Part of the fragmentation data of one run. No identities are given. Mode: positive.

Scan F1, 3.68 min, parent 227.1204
  105.0711;23
  110.8979;16
  116.0387;11
  117.0370;12
  119.0837;21
  121.0984;30
  123.0803;100
  123.1163;12
  125.0572;11
  138.0679;17
  139.1214;16
  145.0104;12
  151.0743;11
  151.1189;13
  161.1027;15
  166.0596;12
  171.0794;13
  173.0297;14
  175.1121;12
  175.1275;18
  177.0921;12
  180.0443;12
  180.1324;12
  186.1062;12
  187.0542;11
  196.0394;12
  214.1066;12
  225.1482;13

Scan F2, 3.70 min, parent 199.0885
  87.9336;13
  91.0565;12
  95.0871;13
  97.0636;13
  98.9754;100
  99.0367;13
  107.0535;12
  107.0843;14
  109.1034;14
  111.0405;17
  111.0755;12
  119.0833;14
  121.0991;23
  121.9145;13
  123.0788;14
  123.9452;12
  128.9631;16
  131.0582;13
  141.0197;12
  147.0490;28
  147.0683;13
  153.1370;14
  156.9710;15
  169.1025;14
  170.0840;14
  179.0346;13
  182.9673;13
  197.0628;23

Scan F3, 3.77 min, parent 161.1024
  52.9156;8
  91.0167;7
  91.0584;8
  95.0483;9
  98.9734;6
  101.9492;9
  112.9858;9
  123.0811;7
  124.9924;6
  126.9274;9
  127.0546;7
  128.0591;4
  129.0173;8
  130.0607;7
  131.0036;6
  131.0632;29
  132.0669;100
  133.0813;14
  137.0259;8
  144.0932;8
  145.0017;9
  145.0760;21
  145.1047;8
  146.0861;14
  154.0439;7

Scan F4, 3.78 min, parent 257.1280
  98.9748;38
  114.9534;11
  128.0726;12
  129.0609;12
  131.9497;17
  132.0673;21
  132.9594;100
  133.9629;22
  137.0953;25
  139.0443;12
  142.1091;12
  142.9543;27
  144.0645;11
  149.9628;19
  150.9692;19
  156.9451;20
  158.9366;16
  163.0344;11
  173.9626;18
  191.9729;24
  195.1302;12
  196.9232;14
  197.0767;19
  207.1335;11
  209.0651;11
  212.1935;11
  217.0791;16
  241.1755;12

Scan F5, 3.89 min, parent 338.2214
  49.9631;9
  51.0372;7
  89.1049;8
  109.0643;23
  112.1115;23
  113.0587;9
  133.1042;12
  135.0802;78
  142.1007;9
  145.1311;8
  147.0772;21
  147.1133;15
  148.1193;8
  149.0954;10
  157.1010;11
  158.1033;8
  161.0979;9
  165.0885;14
  169.0869;100
  170.0906;13
  175.1144;30
  185.0971;12
  188.0899;8
  203.1076;17
  215.0448;8
  228.1062;7
  239.1295;67
  336.2593;8

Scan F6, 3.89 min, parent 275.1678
  109.0598;4
  123.0789;6
  131.0592;15
  132.0685;31
  132.9551;5
  133.0748;12
  145.0789;13
  146.0838;13
  150.9676;6
  159.0908;5
  161.0625;4
  165.0696;4
  172.0969;5
  173.1074;6
  173.9608;6
  186.1118;5
  187.1236;5
  189.0450;4
  191.9680;5
  215.1559;52
  216.1598;19
  229.1345;5
  243.1507;100
  244.1549;14
  245.0793;6
  257.1666;5
  261.1040;4
  273.1680;5

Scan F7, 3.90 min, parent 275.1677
  114.9440;7
  131.0596;16
  131.9453;6
  132.0687;43
  132.9585;14
  133.0739;12
  142.9523;8
  145.0544;6
  145.0748;18
  146.0763;7
  149.9703;7
  150.9737;6
  159.0920;11
  162.0584;7
  173.1098;6
  173.9593;10
  177.0540;7
  187.0735;6
  191.9709;6
  197.0508;8
  205.0845;7
  215.1543;44
  216.1533;10
  233.0756;8
  243.1502;100
  244.1551;21
  245.1564;7
  273.1726;10

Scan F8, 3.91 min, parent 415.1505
  102.0677;20
  111.9771;22
  130.9740;20
  144.0789;23
  156.9761;21
  177.0526;20
  198.0345;22
  200.0892;33
  209.0518;52
  214.1068;21
  215.1498;25
  219.0957;20
  224.0964;29
  225.1455;22
  227.0590;100
  242.0785;21
  242.1370;22
  243.0276;29
  244.0299;19
  245.0736;94
  246.0744;24
  247.0668;31
  247.0914;30
  263.0811;31
  284.0309;22
  311.1177;25
  333.1088;19
  357.1136;20

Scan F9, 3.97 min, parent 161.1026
  49.0618;6
  81.0025;9
  97.9669;9
  98.9800;14
  104.9907;10
  105.0710;12
  113.1184;10
  116.0602;10
  117.0715;9
  119.0554;15
  121.0422;12
  121.0991;10
  123.0413;11
  130.9785;7
  131.0599;37
  132.0693;100
  133.0708;16
  140.9428;5
  142.9995;7
  144.0501;7
  145.0760;24
  145.1118;11
  146.0873;8
  147.1069;9
  153.0213;8
  154.9708;8
  155.0327;7
  155.0575;9

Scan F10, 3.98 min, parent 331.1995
  82.0205;17
  98.9754;18
  121.0685;20
  125.0546;25
  129.0376;18
  133.0773;34
  141.0468;18
  149.0979;27
  150.1056;18
  150.1227;20
  155.9627;18
  160.0546;26
  186.0521;20
  187.1495;19
  200.0892;17
  201.0975;22
  205.0192;17
  205.1388;21
  207.0311;18
  208.0686;21
  213.1360;19
  236.0550;17
  267.1102;20
  273.1053;25
  273.1666;29
  279.2652;18
  291.1183;29
  329.1945;100

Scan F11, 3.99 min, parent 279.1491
  94.0428;39
  95.0852;36
  98.9730;100
  105.0323;39
  111.9728;35
  123.0414;53
  123.0789;49
  126.9834;40
  131.0003;35
  133.1037;34
  151.0437;51
  152.0174;96
  153.0760;34
  154.0711;50
  156.0620;40
  161.0423;40
  165.0275;42
  169.0069;45
  173.9650;38
  182.9889;37
  190.1348;36
  219.2203;39
  221.1212;72
  221.1737;39
  225.1514;36
  261.1386;36
  266.0887;46
  277.1404;58

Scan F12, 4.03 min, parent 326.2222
  95.0483;57
  97.0675;50
  102.0576;60
  104.0481;50
  117.0919;100
  123.9761;53
  134.0206;51
  148.9796;50
  151.0450;52
  158.9720;77
  169.0611;53
  170.9460;69
  178.0859;51
  180.0097;49
  185.0145;58
  186.0547;50
  207.9910;55
  209.0420;53
  209.0679;58
  211.0690;90
  222.1488;61
  222.9456;50
  224.0783;51
  228.0459;56
  235.0233;52
  245.0666;49
  262.0557;52
  282.1989;56

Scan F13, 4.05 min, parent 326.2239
  109.0607;50
  133.0823;60
  140.1060;49
  141.1142;100
  145.0999;60
  147.9935;48
  150.1032;59
  151.0720;86
  155.0215;54
  157.1171;50
  163.0345;49
  165.0542;52
  179.0411;48
  183.0185;53
  186.9945;58
  187.0625;49
  198.1166;48
  199.0667;66
  209.0882;52
  213.1448;51
  233.8543;56
  241.0771;84
  261.0975;58
  287.1191;49
  288.1241;56
  305.0697;56
  324.1365;61
  324.1677;78

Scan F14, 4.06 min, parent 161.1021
  54.0075;7
  62.0096;10
  62.0284;8
  66.0140;7
  93.0695;7
  97.9630;7
  98.9714;8
  102.9718;7
  104.9874;8
  105.0710;8
  109.0171;8
  110.9734;7
  115.0534;7
  116.9855;8
  117.0522;9
  119.0592;15
  129.0602;12
  131.0599;45
  132.0687;100
  132.0938;10
  133.0723;15
  145.0748;29
  146.0848;9
  147.0105;8
  147.0659;8
  151.0475;9
  152.0733;12
  157.0224;8

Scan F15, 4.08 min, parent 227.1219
  91.0555;6
  97.0621;6
  103.0546;5
  105.0348;6
  105.0681;17
  106.0353;5
  107.0846;15
  111.0415;8
  117.0758;6
  119.0856;9
  121.0611;8
  121.1019;22
  122.1035;6
  123.0804;100
  124.0840;9
  135.0794;16
  137.0878;6
  139.1123;9
  145.1009;21
  147.1142;8
  149.0608;11
  149.0963;61
  150.0613;9
  163.1097;20
  167.0170;5
  175.0736;8
  191.1067;7
  227.1241;6

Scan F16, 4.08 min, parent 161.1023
  99.9810;11
  103.0323;11
  104.0522;8
  104.9956;8
  105.9002;10
  114.0530;7
  116.9661;9
  119.0580;24
  121.0707;9
  123.0833;7
  127.0529;9
  130.0743;10
  131.0621;25
  131.9750;7
  132.0685;100
  133.0004;11
  133.0708;15
  137.0255;9
  143.0043;9
  143.0590;17
  143.9261;8
  144.9490;8
  145.0798;45
  146.0806;15
  148.9700;8
  150.0009;8
  155.0451;8
  159.0448;8

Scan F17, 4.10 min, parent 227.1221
  91.0531;5
  93.0702;8
  95.0478;7
  95.0843;5
  97.0638;5
  105.0696;17
  106.0776;9
  107.0855;17
  109.0643;9
  111.0447;9
  117.0648;6
  119.0864;9
  121.0624;5
  121.1008;28
  123.0801;100
  124.0859;11
  128.0664;5
  129.0666;5
  130.0794;15
  133.0632;5
  136.0898;5
  139.1136;6
  141.0019;6
  145.1020;18
  149.0968;35
  163.1111;8
  173.0949;10
  191.1100;6

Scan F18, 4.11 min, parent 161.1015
  51.9348;11
  68.0985;9
  79.9819;10
  98.9714;8
  99.9233;11
  100.0346;13
  102.0315;9
  103.0929;6
  105.0343;10
  106.0783;10
  116.9661;7
  118.0526;7
  119.0052;8
  119.0615;15
  121.0772;12
  122.9752;9
  129.0692;12
  130.8920;12
  131.0598;22
  132.0676;100
  133.0795;11
  133.0990;9
  133.9262;6
  144.0859;8
  145.0779;20
  146.0769;10
  155.0451;8

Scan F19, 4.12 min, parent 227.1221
  93.0676;5
  95.0463;5
  103.0511;8
  105.0684;16
  107.0487;8
  107.0841;10
  109.0632;13
  111.0421;10
  115.0532;6
  117.0683;5
  119.0863;9
  121.0639;8
  121.1014;29
  123.0808;100
  124.0824;9
  128.0638;5
  130.0785;6
  135.0828;11
  139.1118;9
  145.1011;19
  149.0964;40
  155.0892;6
  159.0747;9
  163.1116;23
  169.0872;14
  173.1006;10
  173.1260;5
  191.1069;9

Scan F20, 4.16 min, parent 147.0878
  104.0483;2
  119.0598;11
  131.0612;45
  132.0688;100
  133.0706;9

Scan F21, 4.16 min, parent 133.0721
  47.0067;16
  90.8933;13
  91.0486;23
  92.0495;65
  94.9979;25
  105.0526;21
  106.0680;21
  115.0597;18
  118.0516;33
  118.9683;25
  124.0271;28
  130.8237;18
  131.0567;100

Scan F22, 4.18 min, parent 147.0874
  104.0455;6
  119.0605;12
  131.0604;44
  132.0689;100
  133.0720;6
  145.0758;2

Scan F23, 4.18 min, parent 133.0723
  85.0962;7
  92.0481;22
  93.0464;6
  93.0527;6
  105.0200;5
  105.0709;5
  117.9186;8
  118.0530;9
  120.9940;5
  124.8879;5
  131.0607;3
  133.0752;100

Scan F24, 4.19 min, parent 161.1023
  91.0542;9
  92.0535;9
  93.0081;13
  94.9533;10
  100.9773;10
  101.0216;12
  102.9980;10
  105.0302;10
  111.0093;13
  116.0581;12
  119.0623;17
  123.0126;9
  123.0413;10
  125.9792;10
  127.9645;10
  131.0605;46
  132.0692;100
  132.9960;9
  133.0763;21
  134.0988;10
  135.1163;11
  140.0306;10
  144.0788;9
  145.0755;40
  146.0844;34
  154.0192;12
  154.9584;9
  155.0327;10

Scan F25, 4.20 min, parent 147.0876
  92.0459;2
  119.0613;10
  131.0610;64
  132.0685;100
  133.0719;7

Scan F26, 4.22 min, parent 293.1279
  129.0059;30
  131.9520;38
  147.0779;28
  149.9058;39
  153.0680;32
  158.0956;32
  159.0789;35
  161.0250;32
  168.9235;53
  173.9806;32
  179.1010;38
  179.9270;28
  183.0756;32
  185.0524;30
  193.0105;34
  194.0150;34
  195.0689;29
  196.0849;32
  201.0860;28
  209.0046;28
  211.0767;34
  228.0068;31
  235.0942;100
  235.1428;30
  243.1000;34
  248.7663;30
  281.1324;30
  291.1300;30

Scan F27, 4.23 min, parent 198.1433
  98.9575;27
  98.9758;100
  100.9676;14
  110.0764;16
  111.0739;12
  112.9880;13
  115.0384;15
  116.9843;15
  119.0848;18
  122.9530;14
  126.9676;18
  127.0438;13
  135.0349;16
  136.0471;17
  140.0118;14
  145.0446;16
  149.0912;16
  154.1154;14
  156.0544;14
  157.0089;14
  157.9742;16
  158.9707;30
  159.0045;15
  163.0013;14
  167.9845;15
  177.0330;13
  180.1431;13
  186.0969;14

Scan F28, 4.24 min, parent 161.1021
  49.9321;9
  91.0185;8
  91.0545;7
  98.9750;17
  101.0016;9
  102.0395;11
  103.0022;11
  103.1009;9
  104.0582;10
  105.0563;9
  112.0127;9
  115.0640;10
  116.9875;9
  119.0581;18
  120.0334;11
  128.0657;7
  131.0599;37
  132.0388;8
  132.0691;100
  133.0691;9
  145.0771;27
  146.0816;9
  147.0872;12
  157.0123;8

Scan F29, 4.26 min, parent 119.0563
  92.0484;9
  102.0274;9
  103.0565;7
  110.8644;8
  115.0576;9
  119.0595;100

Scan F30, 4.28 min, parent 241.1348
  98.9745;100
  108.9547;13
  116.9865;37
  121.0049;15
  121.0978;14
  123.1237;17
  137.1301;13
  138.0961;13
  139.0393;17
  142.0332;13
  143.0256;13
  158.9970;17
  159.0296;13
  161.0497;13
  163.0495;13
  163.1109;28
  163.1511;14
  165.0183;17
  166.1698;14
  167.0437;13
  173.0820;13
  177.1325;13
  182.0699;14
  195.0217;14
  201.1029;16
  215.0694;17
  225.0910;14
  228.0398;13

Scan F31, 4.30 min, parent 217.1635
  98.9751;25
  99.0288;16
  99.9929;17
  114.9482;31
  116.9467;15
  117.0930;15
  131.0635;26
  131.9978;14
  132.0680;100
  132.9565;97
  133.9700;15
  139.0089;23
  139.0441;15
  142.9518;39
  145.0769;83
  146.0869;38
  149.9610;20
  150.9662;22
  151.0035;15
  151.1501;15
  158.0986;15
  169.0191;14
  169.9232;14
  169.9647;18
  191.9798;14
  202.0884;20
  205.8686;14
  215.0009;14

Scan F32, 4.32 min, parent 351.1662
  102.9292;20
  106.9506;19
  119.0595;17
  144.0454;21
  153.0558;18
  154.0217;21
  159.0022;18
  183.0723;18
  195.9645;17
  197.0514;20
  207.0344;18
  212.0574;21
  212.9670;48
  226.9093;18
  230.9789;28
  231.9727;19
  235.0997;17
  244.9845;19
  249.1179;22
  253.1054;100
  281.0926;17
  293.1357;37
  295.2082;17
  304.9391;18
  307.0040;39
  309.0435;18
  315.1561;17
  349.2210;28

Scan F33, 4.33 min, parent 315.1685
  109.1064;58
  129.0534;72
  133.0781;59
  137.1047;70
  138.0961;66
  139.0753;71
  145.1047;66
  146.0548;65
  149.0703;82
  168.0064;76
  171.0346;62
  185.1148;74
  187.0326;60
  191.1424;61
  199.1059;61
  208.9537;100
  210.1505;71
  227.1760;61
  229.0862;59
  231.1042;59
  243.1003;71
  248.1020;82
  273.1053;74
  277.0630;58
  298.2672;69
  299.2232;59
  313.1682;58
  313.2175;59

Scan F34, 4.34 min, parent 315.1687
  85.0008;66
  98.9832;64
  123.0807;78
  128.9268;62
  131.0604;66
  132.9522;91
  133.0790;76
  138.9737;61
  139.0700;72
  141.1057;70
  147.0914;64
  149.0573;79
  151.0547;79
  152.0340;75
  167.9433;70
  168.0799;87
  180.9928;71
  181.1213;72
  227.0589;70
  235.1788;70
  245.0635;70
  257.0420;100
  259.0513;71
  273.0273;71
  274.9663;83
  281.1624;62
  298.1467;63
  313.0518;66

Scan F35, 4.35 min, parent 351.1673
  105.0694;26
  119.0650;26
  122.0527;34
  123.0467;36
  123.0810;28
  141.1147;90
  157.0821;28
  165.0004;25
  181.0785;27
  193.0854;37
  195.0651;70
  204.0777;25
  209.0465;30
  209.0966;27
  210.0909;26
  220.9489;25
  221.0650;32
  227.0589;25
  228.0909;25
  238.0201;27
  253.1044;100
  264.2460;25
  276.0839;26
  289.0993;28
  293.1319;89
  294.1390;26
  343.0534;25
  349.1724;26

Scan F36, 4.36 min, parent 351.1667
  120.0552;22
  123.1229;24
  131.0035;25
  133.0118;21
  133.0806;24
  141.1118;30
  165.0490;23
  192.9832;21
  193.0799;38
  195.0079;21
  195.0665;39
  223.0228;24
  226.1519;24
  233.0611;23
  233.9910;21
  245.9141;24
  248.9890;26
  253.1057;100
  254.1063;41
  262.0525;24
  264.0844;22
  269.1094;21
  273.0394;25
  293.1370;41
  293.1711;21
  294.1395;22
  341.0675;26
  349.2542;25

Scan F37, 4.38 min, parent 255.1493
  71.8950;14
  86.0786;15
  102.9980;13
  107.0886;14
  119.0876;13
  121.0706;14
  123.0785;20
  128.0663;13
  131.0376;13
  131.0937;15
  131.9460;17
  132.9578;100
  134.9569;14
  138.1030;14
  139.0815;20
  140.9593;15
  142.9532;26
  149.9625;21
  150.9661;23
  158.9419;17
  159.0687;14
  165.0235;14
  167.0452;14
  168.0516;14
  173.9616;23
  197.0990;14
  207.0285;15
  235.0538;13

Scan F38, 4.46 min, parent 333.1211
  98.9742;29
  105.0313;10
  125.0611;10
  130.0631;100
  130.0945;10
  135.0769;11
  138.9689;10
  145.0661;10
  145.1356;11
  149.0596;11
  162.0042;10
  165.0284;11
  165.0565;12
  165.1460;12
  174.9260;11
  183.0693;17
  189.0721;10
  200.0978;10
  222.2038;10
  230.0501;14
  241.1061;12
  256.1563;12
  271.0941;11
  273.1410;15
  287.0849;10
  291.1113;16
  297.1071;10
  331.2045;17

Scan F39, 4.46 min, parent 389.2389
  107.0862;58
  109.1021;67
  117.0800;58
  123.0794;59
  133.0782;58
  147.0971;61
  147.1164;60
  159.0872;78
  181.0489;100
  197.1155;60
  205.0360;61
  205.0853;65
  214.1152;89
  218.0762;60
  229.0379;60
  232.9607;66
  236.9721;59
  243.0565;59
  259.1279;60
  268.0935;65
  273.1837;61
  275.1639;64
  283.1309;66
  299.1225;75
  308.9941;64
  309.1864;60
  347.0611;72
  387.2328;93

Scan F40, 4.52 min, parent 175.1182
  50.9661;3
  64.0255;3
  92.0592;3
  94.8970;2
  102.8930;2
  104.0478;5
  109.1104;3
  112.9850;3
  115.0042;3
  116.0708;3
  116.9832;2
  119.0144;3
  119.0597;6
  120.0592;3
  123.0765;4
  124.0203;3
  131.0612;29
  132.0688;100
  133.0736;9
  141.0572;2
  142.0385;2
  145.0766;16
  146.0831;8
  149.1033;6
  153.0211;3
  158.0866;5
  159.0922;7
  162.9860;2

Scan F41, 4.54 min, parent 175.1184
  91.8608;3
  96.8735;3
  98.9722;5
  100.9635;2
  104.0486;3
  105.0627;2
  107.0636;2
  107.0938;3
  115.0463;3
  119.0169;2
  119.0587;11
  121.0005;3
  123.0721;2
  123.1338;3
  126.0371;2
  129.0690;2
  131.0604;42
  131.1149;2
  132.0687;100
  133.0723;11
  142.9993;2
  143.0326;3
  145.0766;16
  146.0817;11
  148.9916;2
  160.0770;3
  167.0476;2

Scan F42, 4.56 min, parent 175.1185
  98.9759;6
  104.0505;3
  105.0589;3
  106.0372;3
  119.0611;7
  121.1076;2
  123.1139;2
  124.9877;3
  126.0370;2
  127.8991;2
  127.9711;2
  129.0547;2
  131.0598;29
  132.0686;100
  133.0719;8
  133.9988;2
  134.0742;2
  139.0181;3
  144.0404;3
  144.9559;2
  145.0782;13
  146.0777;4
  149.1010;2
  151.0237;3
  156.0724;2
  158.0829;4
  159.1005;2
  165.0309;2

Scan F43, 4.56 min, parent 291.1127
  115.9637;35
  123.0819;35
  133.0965;27
  145.0828;30
  148.1238;31
  150.1199;32
  151.0692;30
  152.9743;33
  160.9083;30
  161.0546;29
  167.0716;29
  167.9176;70
  173.0374;32
  173.1028;29
  174.9943;27
  177.0892;30
  181.0595;32
  182.0804;27
  185.0954;29
  190.0474;38
  191.0733;33
  199.0846;29
  203.1088;100
  209.9303;40
  217.1266;28
  231.0917;40
  249.1156;62
  273.1277;31

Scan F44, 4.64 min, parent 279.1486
  51.9332;11
  107.0843;11
  117.0672;9
  119.0095;9
  122.1034;9
  123.0398;16
  125.0568;11
  134.9569;9
  151.1110;9
  156.8953;13
  159.0448;12
  163.0748;64
  164.0804;11
  165.0133;10
  170.0010;10
  175.0788;12
  177.0948;10
  193.1352;9
  195.0663;13
  195.1329;9
  201.0551;10
  203.1063;31
  221.1160;100
  222.1278;19
  224.1350;9
  224.9842;11
  260.0798;9
  261.1441;21

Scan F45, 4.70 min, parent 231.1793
  74.0936;7
  105.0630;7
  118.0568;7
  119.0605;19
  121.1013;7
  122.0990;7
  124.9945;7
  131.0576;11
  131.0805;6
  132.0687;100
  132.9615;6
  133.0714;12
  137.0933;9
  145.0768;65
  146.0847;12
  149.1350;6
  152.9352;7
  157.1006;8
  159.0924;9
  160.9968;6
  165.1308;6
  167.9227;7
  169.0688;6
  171.1021;6
  177.1249;15
  191.0076;8
  191.0625;7
  207.0543;6

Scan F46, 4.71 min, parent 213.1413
  113.0929;7
  114.9482;24
  116.9291;7
  116.9854;7
  121.1001;13
  127.0349;8
  130.9636;13
  131.9512;15
  132.9582;100
  139.0012;8
  142.9534;43
  143.9558;11
  149.9578;13
  150.9664;19
  151.0059;15
  154.0266;7
  155.0426;7
  155.9716;7
  156.8917;8
  158.9340;12
  165.0720;7
  167.0092;7
  173.9682;12
  180.0257;8
  189.0120;8
  191.9745;14
  197.1045;8
  210.0581;7

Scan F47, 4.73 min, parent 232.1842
  91.0583;20
  109.0968;25
  114.0296;21
  115.8803;20
  121.8969;21
  122.0682;21
  131.0171;22
  131.0598;28
  132.0676;100
  133.0852;36
  136.0958;21
  137.1022;38
  142.9542;19
  145.0255;20
  145.0752;45
  146.0754;34
  147.0948;22
  149.9009;20
  150.0470;20
  150.9668;23
  159.0882;22
  166.9463;38
  167.1428;21
  172.9905;22
  175.0764;19
  195.1523;20
  209.0822;22
  232.1871;83

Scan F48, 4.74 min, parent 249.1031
  108.0599;11
  111.0593;10
  121.1010;19
  123.0822;18
  131.0696;13
  135.0910;11
  138.0797;10
  138.1428;11
  148.1241;14
  148.9312;14
  151.0500;10
  155.0798;10
  157.1047;10
  166.1324;17
  167.9203;28
  173.0325;11
  175.1131;10
  176.9308;10
  185.9285;21
  189.0204;11
  193.1307;11
  196.0535;11
  203.1065;100
  205.0563;11
  209.9257;16
  215.1381;11
  227.0711;10
  232.0968;11

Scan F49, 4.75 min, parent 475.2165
  98.9773;4
  137.1023;4
  151.0500;4
  161.0948;4
  167.1069;4
  182.9055;5
  187.1140;6
  190.2307;4
  203.1039;62
  204.1082;14
  213.0141;4
  219.0966;5
  231.0528;4
  231.0976;12
  238.9848;4
  247.1302;5
  249.1107;100
  250.1136;18
  251.1269;19
  251.1594;6
  252.0833;6
  253.1334;6
  265.0782;4
  292.0902;4
  297.1178;4
  345.1637;4
  395.1072;4
  440.1711;5

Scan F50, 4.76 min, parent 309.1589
  120.0815;4
  123.0421;18
  124.0517;15
  152.0492;4
  153.0548;6
  155.0377;5
  164.0835;6
  181.0831;23
  186.1009;4
  192.0562;4
  195.0641;42
  196.0653;10
  196.0885;4
  203.1188;4
  210.0879;24
  211.0638;4
  211.0947;23
  212.1057;4
  215.0871;4
  223.0655;7
  237.0459;4
  249.1082;5
  251.1273;13
  252.1345;4
  253.1065;100
  253.1435;10
  254.1094;10
  307.1894;5

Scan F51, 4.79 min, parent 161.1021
  52.9140;9
  92.9986;9
  98.0005;7
  98.9754;9
  104.9945;6
  105.0669;6
  115.0518;8
  117.0350;10
  119.0593;8
  121.0703;10
  122.0222;5
  124.0828;8
  131.0590;33
  132.0679;100
  133.0027;8
  133.0693;7
  133.0876;8
  133.9999;15
  139.9978;8
  144.0574;6
  145.0745;25
  145.1454;4
  146.0794;14
  152.9845;5
  155.0155;6

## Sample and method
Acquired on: impact
Extract: aerosol headspace collection
Material: sea spray aerosol
Method: injection 10 uL
Dataset: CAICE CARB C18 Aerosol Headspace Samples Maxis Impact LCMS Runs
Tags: CAICE
Accession: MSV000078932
